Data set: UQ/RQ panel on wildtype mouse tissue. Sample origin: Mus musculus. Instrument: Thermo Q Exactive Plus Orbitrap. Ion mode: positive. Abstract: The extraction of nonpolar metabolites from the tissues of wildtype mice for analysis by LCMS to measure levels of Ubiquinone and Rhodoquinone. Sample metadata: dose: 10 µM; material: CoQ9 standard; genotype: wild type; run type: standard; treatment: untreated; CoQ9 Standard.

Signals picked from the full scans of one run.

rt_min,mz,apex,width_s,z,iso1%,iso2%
4.01,605.5,1.2e4,4,-,-,-
4.01,776.5,1.2e4,12,-,-,-
4.01,731.6,7.2e3,8,-,-,-
4.02,758.6,3.1e4,28,-,-,-
4.02,603.5,2.5e4,14,-,-,-
4.02,681.5,1.8e4,9,-,-,-
4.02,734.6,1.3e4,14,1,62,-
4.02,768.6,1.3e4,14,-,-,-
4.02,872.7,1.1e4,7,-,-,-
4.02,900.8,8.8e3,12,-,-,-
4.03,601.5,1.5e4,4,-,-,-
4.03,774.6,1.4e4,4,1,62,-
4.03,714.5,8.5e3,7,-,-,-
4.03,652.5,8.1e3,4,-,-,-
4.03,751.5,7.9e3,4,-,-,-
4.04,840.5,2.5e4,9,-,-,-
4.04,732.6,2.2e4,8,-,-,-
4.04,611.6,1.8e4,7,-,-,-
4.04,612.5,1.7e4,6,-,-,-
4.04,656.5,1.5e4,7,-,-,-
4.04,728.5,1.0e4,5,-,-,-
4.04,661.5,9.7e3,6,-,-,-
4.04,638.6,9.4e3,6,1,65,-
4.04,982.8,9.1e3,11,-,-,-
4.05,648.5,2.1e4,7,1,50,-
4.05,700.6,2.0e4,6,-,-,-
4.05,706.5,1.1e4,6,1,60,-
4.05,731.5,8.7e3,2,-,-,-
4.06,744.5,1.7e4,7,-,-,-
4.06,604.4,1.2e4,9,-,-,-
4.06,714.5,9.6e3,6,-,-,-
4.06,864.5,9.4e3,6,1,78,-
4.06,852.4,8.5e3,8,-,-,-
4.06,996.5,7.5e3,6,-,-,-
4.07,938.5,1.3e4,7,-,-,-
4.07,733.5,1.2e4,6,-,-,-
4.07,749.5,1.1e4,4,-,-,-
4.08,686.4,3.1e4,4,-,-,-
4.08,612.5,3.0e4,6,1,29,-
4.08,736.5,2.7e4,6,-,-,-
4.08,833.4,2.1e4,6,1,49,-
4.08,640.5,1.5e4,3,-,-,-
4.08,770.6,1.1e4,4,-,-,-
4.09,702.4,2.3e4,7,-,-,-
4.09,790.6,1.7e4,28,-,-,-
4.09,908.5,1.6e4,8,1,56,-
4.09,657.5,1.2e4,6,-,-,-
4.09,611.2,1.2e4,5,-,-,-
4.09,820.5,1.1e4,6,-,-,-
4.09,670.4,9.2e3,15,-,-,-
4.09,612.2,7.9e3,4,-,-,-
4.09,662.4,7.8e3,6,-,-,-
4.09,824.6,7.7e3,3,-,-,-
4.10,841.5,1.5e4,11,-,-,-
4.10,652.5,1.3e4,3,1,56,-
4.10,724.5,1.1e4,7,-,-,-
4.10,778.6,7.6e3,4,-,-,-
4.11,635.5,3.2e4,25,-,-,-
4.11,778.2,1.8e4,4,-,-,-
4.11,731.6,1.8e4,4,-,-,-
4.11,704.5,1.5e4,9,-,-,-
4.11,668.5,1.0e4,11,-,-,-
4.11,819.6,8.9e3,8,-,-,-
4.11,721.4,7.6e3,9,-,-,-
4.11,801.6,7.3e3,18,-,-,-
4.12,676.4,2.7e4,4,-,-,-
4.12,907.5,1.6e4,9,-,-,-
4.12,751.6,1.5e4,4,-,-,-
4.12,728.6,1.3e4,5,-,-,-
4.12,765.5,1.1e4,9,-,-,-
4.12,641.5,9.0e3,6,-,-,-
4.12,853.6,8.3e3,8,-,-,-
4.13,638.7,1.8e4,6,1,50,-
4.13,675.5,1.4e4,9,-,-,-
4.13,692.5,1.4e4,15,-,-,-
4.13,893.7,1.3e4,7,-,-,-
4.13,738.5,1.2e4,11,-,-,-
4.13,721.5,1.1e4,7,-,-,-
4.13,897.7,9.6e3,8,-,-,-
4.13,834.6,9.5e3,22,-,-,-
4.14,766.5,3.0e4,12,-,-,-
4.14,611.6,2.8e4,4,-,-,-
4.14,832.6,2.3e4,11,1,46,-
4.14,784.6,1.8e4,42,-,-,-
4.14,714.5,1.7e4,14,-,-,-
4.14,737.6,1.4e4,2,-,-,-
4.14,665.0,1.2e4,12,-,-,-
4.14,749.5,1.1e4,5,-,-,-
4.14,754.5,9.9e3,14,-,-,-
4.15,759.6,2.2e4,31,-,-,-
4.15,606.5,1.9e4,6,-,-,-
4.15,617.4,1.9e4,8,-,-,-
4.15,804.6,1.7e4,13,-,-,-
4.15,876.7,1.5e4,19,-,-,-
4.15,932.6,1.4e4,4,-,-,-
4.15,649.0,1.3e4,6,-,-,-
4.15,668.6,1.2e4,10,-,-,-
4.15,637.4,9.6e3,10,-,-,-
4.16,643.5,3.2e4,7,-,-,-
4.16,671.5,3.0e4,4,-,-,-
4.16,976.7,2.2e4,2,1,84,-
4.16,839.1,1.2e4,7,-,-,-
4.16,719.5,1.0e4,6,-,-,-
4.16,916.6,7.8e3,4,-,-,-
4.17,878.5,2.3e4,9,-,-,-
4.17,710.5,1.6e4,12,-,-,-
4.17,858.5,1.3e4,9,-,-,-
4.17,743.4,9.0e3,16,-,-,-
4.18,906.6,3.1e4,10,-,-,-
4.18,640.5,2.6e4,7,-,-,-
4.18,717.5,2.4e4,13,-,-,-
4.18,696.5,2.1e4,11,-,-,-
4.18,654.5,1.9e4,15,-,-,-
4.18,896.7,1.9e4,7,-,-,-
4.18,794.6,1.7e4,13,1,52,-
4.18,712.6,1.3e4,9,-,-,-
4.18,781.1,1.3e4,14,-,-,-
4.18,726.6,1.3e4,13,-,-,-
4.18,636.0,1.2e4,10,-,-,-
4.18,861.6,1.0e4,9,-,-,-
4.18,988.7,9.9e3,7,-,-,-
4.18,609.5,8.6e3,14,-,-,-
4.18,607.0,8.5e3,7,-,-,-
4.18,763.6,8.1e3,20,-,-,-
4.18,695.6,8.0e3,6,-,-,-
4.18,807.6,7.9e3,6,-,-,-
4.18,959.7,7.9e3,4,-,-,-
4.19,615.5,2.5e4,14,-,-,-
4.19,610.5,2.2e4,11,1,55,-
4.19,887.7,2.1e4,7,-,-,-
4.19,818.6,1.6e4,19,-,-,-
4.19,723.0,1.4e4,12,-,-,-
4.19,752.1,1.3e4,15,-,-,-
4.19,956.7,1.2e4,7,-,-,-
4.19,813.6,1.2e4,6,-,-,-
4.19,810.1,1.2e4,14,-,-,-
4.19,799.6,1.2e4,9,-,-,-
4.19,908.7,1.1e4,5,-,-,-
4.19,800.6,1.1e4,9,-,-,-
4.19,651.5,7.5e3,16,-,-,-
4.19,861.5,7.4e3,10,-,-,-
4.20,669.4,3.1e4,12,1,67,-
4.20,796.6,2.6e4,7,-,-,-
4.20,601.5,2.6e4,8,-,-,-
4.20,735.5,2.5e4,10,-,-,-
4.20,626.5,1.9e4,14,-,-,-
4.20,624.5,1.4e4,4,-,-,-
4.20,667.5,8.4e3,7,-,-,-
4.21,728.6,2.8e4,7,-,-,-
4.21,684.6,2.6e4,10,-,-,-
4.21,881.3,2.4e4,10,-,-,-
4.21,824.6,1.9e4,4,-,-,-
4.21,792.6,1.5e4,24,-,-,-
4.21,627.5,1.3e4,6,-,-,-
4.21,831.6,1.3e4,17,-,-,-
4.21,974.7,1.1e4,10,-,-,-
4.21,620.0,1.1e4,11,-,-,-
4.21,973.7,1.0e4,12,-,-,-
4.21,663.0,9.2e3,7,-,-,-
4.21,611.5,9.2e3,14,-,-,-
4.22,772.6,2.7e4,18,-,-,-
4.22,742.6,2.4e4,15,-,-,-
4.22,694.0,1.7e4,11,-,-,-
4.22,794.1,1.7e4,12,-,-,-
4.22,678.0,1.6e4,10,-,-,-
4.22,939.6,1.6e4,5,-,-,-
4.22,801.6,1.4e4,6,-,-,-
4.22,928.7,1.4e4,28,-,-,-
4.22,993.7,1.1e4,3,-,-,-
4.23,616.5,3.0e4,6,-,-,-
4.23,816.6,2.3e4,11,-,-,-
4.23,787.6,2.3e4,9,-,-,-
4.23,631.5,2.1e4,10,-,-,-
4.23,765.1,2.0e4,7,-,-,-
4.23,736.0,1.9e4,11,-,-,-
4.23,955.6,1.8e4,4,-,-,-
4.23,797.6,1.6e4,17,-,-,-
4.23,852.2,1.5e4,4,-,-,-
4.23,853.2,1.4e4,3,1,87,-
4.24,764.6,2.7e4,12,1,55,-
4.24,608.4,2.5e4,2,-,-,-
4.24,711.5,2.5e4,3,-,-,-
4.24,617.5,2.4e4,15,1,58,-
4.24,780.6,2.4e4,17,-,-,-
4.24,880.6,2.1e4,11,1,88,-
4.24,624.5,1.9e4,2,-,-,-
4.24,756.6,1.8e4,14,-,-,-
4.24,746.6,1.8e4,24,1,71,-
4.24,762.6,1.5e4,15,-,-,-
4.24,682.6,1.3e4,25,-,-,-
4.24,622.4,1.2e4,22,-,-,-
4.24,825.6,9.8e3,9,-,-,-
4.24,788.9,7.0e3,7,-,-,-
4.25,640.5,2.7e4,4,-,-,-
4.25,898.7,1.0e4,10,-,-,-
4.27,622.5,1.8e4,24,1,50,-
4.27,859.6,1.3e4,12,-,-,-
4.27,957.7,1.3e4,15,-,-,-
4.27,870.7,1.0e4,7,-,-,-
4.27,651.5,9.6e3,3,-,-,-
4.27,635.0,8.2e3,11,-,-,-
4.28,601.5,3.0e4,9,-,-,-
4.28,793.6,2.9e4,13,-,-,-
4.28,728.6,2.5e4,4,1,61,-
4.28,822.6,2.3e4,12,-,-,-
4.28,881.3,2.2e4,4,1,63,-
4.28,638.5,2.2e4,14,1,46,-
4.28,652.6,2.2e4,7,-,-,-
4.28,738.6,2.0e4,9,-,-,-
4.28,733.6,1.8e4,13,-,-,-
4.28,823.1,1.6e4,10,-,-,-
4.28,801.6,1.4e4,4,-,-,-
4.29,879.3,2.7e4,8,1,55,-
4.29,840.7,2.2e4,11,1,62,-
4.29,624.6,2.0e4,6,-,-,-
4.29,650.5,1.5e4,9,1,59,-
4.29,671.5,1.4e4,7,-,-,-
4.29,698.8,1.2e4,9,-,-,-
4.29,833.6,9.4e3,4,-,-,-
4.30,615.5,2.4e4,7,-,-,-
4.30,743.6,1.7e4,12,-,-,-
4.30,983.6,1.7e4,4,1,77,-
4.30,768.6,1.4e4,11,-,-,-
4.30,899.7,1.3e4,10,-,-,-
4.30,812.6,1.1e4,8,-,-,-
4.31,827.6,2.2e4,8,1,64,-
4.31,935.7,1.9e4,5,-,-,-
4.31,611.4,1.7e4,20,-,-,-
4.31,855.6,1.7e4,18,-,-,-
4.31,854.6,1.4e4,24,-,-,-
4.31,750.6,1.2e4,4,-,-,-
4.31,739.6,1.0e4,8,-,-,-
4.31,781.6,1.0e4,16,-,-,-
4.31,666.8,9.8e3,31,-,-,-
4.31,653.5,7.6e3,9,-,-,-
4.32,700.5,3.0e4,10,-,-,-
4.32,657.5,2.9e4,15,-,-,-
4.32,698.5,2.9e4,3,1,65,-
4.32,616.5,2.5e4,4,-,-,-
4.32,604.0,2.5e4,13,-,-,-
4.32,694.6,2.4e4,14,1,50,-
4.32,852.6,1.5e4,10,-,-,-
4.32,710.6,1.2e4,9,-,-,-
4.32,613.6,1.2e4,12,-,-,-
4.32,854.7,1.2e4,20,-,-,-
4.32,668.6,1.1e4,4,-,-,-
4.32,627.5,1.0e4,7,-,-,-
4.32,754.6,8.8e3,18,-,-,-
4.32,991.7,8.7e3,5,-,-,-
4.32,961.7,8.6e3,9,-,-,-
4.33,603.5,2.6e4,5,-,-,-
4.33,638.6,2.5e4,7,1,33,-
4.33,824.7,2.4e4,13,-,-,-
4.33,656.5,2.3e4,4,-,-,-
4.33,615.5,2.1e4,15,-,-,-
4.33,786.6,1.7e4,12,-,-,-
4.33,840.7,1.4e4,4,-,-,-
4.33,625.6,9.1e3,15,-,-,-
4.33,646.7,8.9e3,9,-,-,-
4.34,771.6,2.2e4,22,-,-,-
4.34,618.5,1.6e4,6,-,-,-
4.34,636.5,1.6e4,9,-,-,-
4.34,655.5,1.5e4,14,-,-,-
4.34,970.7,1.4e4,14,-,-,-
4.34,634.0,8.3e3,13,-,-,-
4.34,958.7,8.1e3,14,-,-,-
4.34,926.3,7.9e3,4,-,-,-
4.34,665.6,7.8e3,14,-,-,-
4.35,612.6,2.9e4,9,1,42,-
4.35,650.6,1.6e4,9,-,-,-
4.35,675.5,1.5e4,4,-,-,-
4.35,861.6,1.3e4,9,1,75,-
4.35,984.8,9.4e3,10,-,-,-
4.36,614.6,3.1e4,15,-,-,-
4.36,826.7,2.4e4,9,-,-,-
4.36,797.2,2.3e4,2,-,-,-
4.36,721.1,2.2e4,7,1,56,-
4.36,829.6,1.9e4,16,-,-,-
4.36,858.6,1.6e4,7,-,-,-
4.36,731.6,1.6e4,6,-,-,-
4.36,886.7,1.4e4,11,-,-,-
4.36,900.7,1.3e4,10,-,-,-
4.36,855.7,1.2e4,5,-,-,-
4.36,850.7,1.1e4,12,-,-,-
4.37,843.7,2.1e4,5,-,-,-
4.37,848.6,1.8e4,7,-,-,-
4.37,904.7,1.7e4,20,-,-,-
4.37,803.6,1.6e4,17,-,-,-
4.37,750.1,1.6e4,9,1,63,-
4.37,713.6,1.6e4,16,-,-,-
4.37,926.7,1.5e4,17,-,-,-
4.37,654.6,1.0e4,6,-,-,-
4.37,988.7,9.7e3,7,-,-,-
4.37,812.6,8.8e3,6,-,-,-
4.38,760.6,2.9e4,4,-,-,-
4.38,715.6,2.0e4,23,-,-,-
4.38,801.6,1.8e4,14,-,-,-
4.38,787.6,1.8e4,11,-,-,-
4.38,794.7,1.3e4,6,-,-,-
4.38,637.6,1.2e4,23,-,-,-
4.38,675.5,1.2e4,10,-,-,-
4.38,668.6,9.9e3,6,-,-,-
4.38,986.7,8.5e3,13,-,-,-
4.39,612.6,2.3e4,3,-,-,-
4.39,750.5,2.2e4,4,-,-,-
4.39,940.8,1.7e4,17,-,-,-
4.39,770.6,1.6e4,28,-,-,-
4.39,834.7,1.0e4,7,-,-,-
4.39,651.5,8.0e3,6,-,-,-
4.40,610.6,2.5e4,6,-,-,-
4.40,781.6,1.1e4,5,-,-,-
4.40,676.6,8.4e3,17,-,-,-
4.40,768.6,8.0e3,6,-,-,-
4.41,698.5,3.0e4,2,-,-,-
4.41,755.6,3.0e4,3,-,-,-
4.41,636.6,2.1e4,10,-,-,-
4.41,722.6,1.8e4,22,1,52,-
4.41,894.2,1.8e4,6,-,-,-
4.41,853.7,1.7e4,6,-,-,-
4.41,743.6,1.6e4,6,-,-,-
4.41,792.7,1.3e4,7,-,-,-
4.42,838.7,2.0e4,27,-,-,-
4.42,638.6,1.8e4,4,-,-,-
4.42,951.7,1.5e4,18,-,-,-
4.42,805.6,1.4e4,15,-,-,-
4.42,923.2,1.1e4,5,-,-,-
4.42,811.7,1.1e4,13,-,-,-
4.43,802.6,1.7e4,27,-,-,-
4.43,767.6,9.9e3,9,-,-,-
4.44,738.6,1.8e4,9,-,-,-
4.44,736.6,1.8e4,15,1,45,-
4.44,731.6,1.3e4,8,-,-,-
4.44,609.6,1.2e4,9,-,-,-
4.45,656.5,1.5e4,15,-,-,-
4.45,742.6,1.5e4,10,-,-,-
4.45,840.7,1.3e4,19,-,-,-
4.45,712.6,1.1e4,4,-,-,-
4.45,679.6,1.1e4,12,-,-,-
4.45,964.7,9.9e3,10,-,-,-
4.45,795.6,9.6e3,12,-,-,-
4.46,657.5,1.9e4,6,-,-,-
4.46,631.6,1.2e4,9,-,-,-
4.47,692.6,1.8e4,6,-,-,-
4.47,881.7,1.7e4,7,-,-,-
4.47,704.6,1.3e4,5,-,-,-
4.47,609.6,1.3e4,2,-,-,-
4.47,851.7,9.8e3,8,-,-,-
4.47,639.6,7.2e3,6,-,-,-
4.48,773.4,3.1e4,30,-,-,-
4.48,866.7,2.5e4,20,-,-,-
4.48,744.6,2.3e4,9,-,-,-
4.48,601.5,1.9e4,17,1,47,-
4.48,699.4,1.8e4,15,-,-,-
4.48,954.8,1.7e4,12,-,-,-
4.48,780.7,1.7e4,9,1,65,-
4.48,859.7,1.7e4,12,-,-,-
4.48,630.8,1.6e4,20,-,-,-
4.48,886.7,1.6e4,6,-,-,-
4.48,841.7,1.6e4,12,-,-,-
4.48,943.7,1.4e4,20,-,-,-
4.48,698.7,1.3e4,14,-,-,-
4.48,682.8,1.2e4,24,-,-,-
4.48,687.4,1.1e4,3,-,-,-
4.48,818.6,1.0e4,4,-,-,-
4.48,646.8,9.9e3,7,1,60,-
4.48,626.6,9.1e3,12,-,-,-
4.49,899.6,2.4e4,4,1,68,-
4.49,678.6,2.1e4,11,-,-,-
4.49,634.6,1.9e4,7,1,61,-
4.49,657.5,1.8e4,3,-,-,-
4.49,823.6,1.6e4,4,-,-,-
4.49,668.6,1.1e4,11,-,-,-
4.49,812.6,1.0e4,9,-,-,-
4.49,740.6,8.8e3,5,-,-,-
4.50,628.5,2.8e4,9,-,-,-
4.50,794.7,2.7e4,11,1,50,-
4.50,888.6,2.7e4,4,-,-,-
4.50,680.6,2.3e4,22,1,43,-
4.50,757.6,2.2e4,25,-,-,-
4.50,871.2,2.0e4,2,1,79,-
4.50,692.6,1.9e4,6,-,-,-
4.50,639.4,1.9e4,6,-,-,-
4.50,743.6,1.8e4,10,-,-,-
4.50,611.6,1.4e4,6,-,-,-
4.50,671.6,1.0e4,13,-,-,-
4.51,789.6,2.8e4,4,1,67,-
4.51,867.7,2.8e4,25,-,-,-
4.51,830.6,2.7e4,6,1,64,-
4.51,600.5,2.5e4,11,-,-,-
4.51,694.6,2.2e4,13,1,28,-
4.51,688.5,2.1e4,9,-,-,-
4.51,752.7,2.0e4,17,-,-,-
4.51,839.7,1.7e4,26,-,-,-
4.51,814.6,1.5e4,18,-,-,-
4.51,820.7,1.5e4,9,-,-,-
4.51,825.6,1.5e4,23,-,-,-
4.51,745.6,1.4e4,15,-,-,-
4.51,853.7,1.3e4,11,-,-,-
4.51,958.8,1.3e4,6,-,-,-
4.52,750.6,3.1e4,9,1,48,-
